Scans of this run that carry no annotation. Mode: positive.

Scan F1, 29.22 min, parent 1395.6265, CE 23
strong (>30%): 202.089 228.972 234.027 286.758 324.306 425.709 442.158 498.017 624.084 1390.386

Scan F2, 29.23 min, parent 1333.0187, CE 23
strong (>30%): 148.816 171.893 202.089 377.007 496.236 872.721 914.799

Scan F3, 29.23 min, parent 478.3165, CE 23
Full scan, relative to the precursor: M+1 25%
strong (>30%): 57.928 58.377 83.688 88.850 106.771 285.427 334.473 405.115

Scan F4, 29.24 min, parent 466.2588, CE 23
strong (>30%): 93.007 193.225 202.090 219.278 220.194 224.268 240.265 277.285 317.158

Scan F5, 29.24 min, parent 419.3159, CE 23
strong (>30%): 228.961
medium (5-30%): 57.408 71.245 81.803 82.469 147.375 154.658 174.283 287.919

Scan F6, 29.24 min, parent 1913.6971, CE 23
strong (>30%): 150.042 168.954 191.239 202.089 208.171 244.047 270.433 277.321 316.164 322.296 323.687 834.539 1215.464 1754.397

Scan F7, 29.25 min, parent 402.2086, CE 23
strong (>30%): 55.324 56.546 64.482 105.386 108.537 162.780 228.965 344.012

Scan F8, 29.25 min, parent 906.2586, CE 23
strong (>30%): 102.905 146.814 194.208 202.089 202.832 208.176 382.728 785.324 786.323

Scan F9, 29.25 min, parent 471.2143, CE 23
strong (>30%): 202.090 471.214
medium (5-30%): 79.939 278.117 291.692 350.026 359.410

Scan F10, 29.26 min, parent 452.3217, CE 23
strong (>30%): 202.089 228.966
medium (5-30%): 74.909 170.933 397.667

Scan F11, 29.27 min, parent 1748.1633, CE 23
strong (>30%): 203.392 228.957 316.755 452.991 1361.194

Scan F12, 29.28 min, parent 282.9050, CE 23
strong (>30%): 69.080 135.915 259.059

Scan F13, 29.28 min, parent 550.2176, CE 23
strong (>30%): 90.922 107.139 109.881 213.088 228.961 228.972 295.366 491.485

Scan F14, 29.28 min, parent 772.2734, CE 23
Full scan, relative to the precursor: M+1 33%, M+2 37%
strong (>30%): 103.052 173.879 433.347 495.816 648.287 701.638

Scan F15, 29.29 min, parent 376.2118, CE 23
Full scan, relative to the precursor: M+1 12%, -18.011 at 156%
strong (>30%): 202.078
medium (5-30%): 58.951 61.950 83.048 83.051 88.978 109.043 172.048 203.084 322.699 333.945

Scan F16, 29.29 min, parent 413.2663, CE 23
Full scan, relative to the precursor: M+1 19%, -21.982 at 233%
strong (>30%): 413.266
medium (5-30%): 59.079 70.982 90.884 256.052 260.798

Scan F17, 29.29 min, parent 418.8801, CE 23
strong (>30%): 202.078
medium (5-30%): 57.411 87.490 154.730 269.796 363.504

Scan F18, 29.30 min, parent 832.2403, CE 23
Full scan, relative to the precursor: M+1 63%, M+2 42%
strong (>30%): 202.078 299.062 355.070
medium (5-30%): 107.142 107.967 177.800 198.798 228.968 236.793 239.095 262.905 281.052 291.269 314.889 359.030 415.037 429.088 617.841

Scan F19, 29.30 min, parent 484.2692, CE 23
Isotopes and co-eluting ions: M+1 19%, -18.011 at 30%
strong (>30%): 202.078 203.086 484.276
medium (5-30%): 84.900 228.969 381.409 392.247 438.103

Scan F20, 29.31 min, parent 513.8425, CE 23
strong (>30%): 202.078
medium (5-30%): 102.919 127.974 224.998 228.958 240.774 270.883 490.340

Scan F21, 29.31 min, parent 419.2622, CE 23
strong (>30%): 202.078
medium (5-30%): 76.994 87.982 184.208 248.060 322.357 398.439

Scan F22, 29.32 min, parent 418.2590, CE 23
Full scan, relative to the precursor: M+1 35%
strong (>30%): 202.078
medium (5-30%): 56.025 60.039 64.066 116.991 189.871 217.197

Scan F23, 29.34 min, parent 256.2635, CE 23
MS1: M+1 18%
strong (>30%): 256.263

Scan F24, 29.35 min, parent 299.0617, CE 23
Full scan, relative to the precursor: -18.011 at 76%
strong (>30%): 158.988 177.789 225.127 299.062

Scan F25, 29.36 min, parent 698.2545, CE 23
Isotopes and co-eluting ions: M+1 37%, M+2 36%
strong (>30%): 79.894 82.054 83.029 107.071 138.922 189.107 295.105 306.968 330.734 353.818 369.118 417.835

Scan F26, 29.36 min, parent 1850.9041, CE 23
strong (>30%): 174.659 210.399 224.318 287.230 325.982 474.280 482.058 519.423 559.105 622.919 1369.254

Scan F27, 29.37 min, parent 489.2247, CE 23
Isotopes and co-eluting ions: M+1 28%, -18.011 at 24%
strong (>30%): 489.225
medium (5-30%): 202.089 287.873 327.889 357.200
weak (<5%): 77.970 86.943 115.852 188.175 271.998

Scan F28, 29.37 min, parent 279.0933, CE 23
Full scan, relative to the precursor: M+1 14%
strong (>30%): 279.093
medium (5-30%): 154.918 165.091 192.028 257.966 260.162

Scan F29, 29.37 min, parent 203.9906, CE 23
strong (>30%): 203.991
medium (5-30%): 160.824 190.965

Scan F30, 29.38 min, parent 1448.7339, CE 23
strong (>30%): 174.787 175.147 423.130 430.805 482.407 520.388 563.184 711.846 843.320 1221.996

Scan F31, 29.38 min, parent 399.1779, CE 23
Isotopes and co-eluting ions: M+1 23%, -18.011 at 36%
strong (>30%): 399.178
weak (<5%): 61.947 82.043 164.978

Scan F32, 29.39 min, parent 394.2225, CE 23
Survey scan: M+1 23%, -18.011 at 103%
strong (>30%): 88.016 88.978 228.967 325.108 348.167

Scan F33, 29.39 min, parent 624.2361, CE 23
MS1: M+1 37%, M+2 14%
strong (>30%): 202.090 267.756 359.166 371.296 388.161 465.904 605.233 606.779

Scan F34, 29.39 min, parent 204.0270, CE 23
strong (>30%): 204.027
medium (5-30%): 88.978 147.180 153.970

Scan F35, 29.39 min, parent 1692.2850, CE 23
strong (>30%): 245.905 249.671 303.983 495.669 648.093 727.719 1333.178 1353.427

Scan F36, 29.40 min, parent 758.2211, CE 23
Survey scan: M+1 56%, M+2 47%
strong (>30%): 281.051 299.062 355.069 359.028 415.037 429.089 503.107
medium (5-30%): 149.045 202.089 221.084 225.043 239.095 341.018 758.220
weak (<5%): 157.840 283.188

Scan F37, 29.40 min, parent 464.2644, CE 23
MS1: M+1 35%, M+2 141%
strong (>30%): 52.835 62.482 72.256 72.675 76.667 94.022 99.269 117.227 139.504 205.490 352.986

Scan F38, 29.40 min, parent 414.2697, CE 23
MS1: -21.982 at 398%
strong (>30%): 55.082 69.891 84.868 202.090 407.739 414.270

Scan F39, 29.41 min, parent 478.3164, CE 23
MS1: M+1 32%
strong (>30%): 101.970 103.066 228.967 254.263

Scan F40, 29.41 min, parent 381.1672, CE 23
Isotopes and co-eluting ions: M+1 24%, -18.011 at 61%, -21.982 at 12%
strong (>30%): 381.167
medium (5-30%): 58.602 62.597 68.777 70.573 79.469 172.162 203.675 330.535
weak (<5%): 65.157 80.122 97.098

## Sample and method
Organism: Homo sapiens
Acquired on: Thermo Orbitrap Exploris 240
Treatment: HCMV infection (TB40/E-GFP)
Strain: HFF-hTERT fibroblasts
Material: cultured fibroblast cells
Time: 48 hours post infection
Project: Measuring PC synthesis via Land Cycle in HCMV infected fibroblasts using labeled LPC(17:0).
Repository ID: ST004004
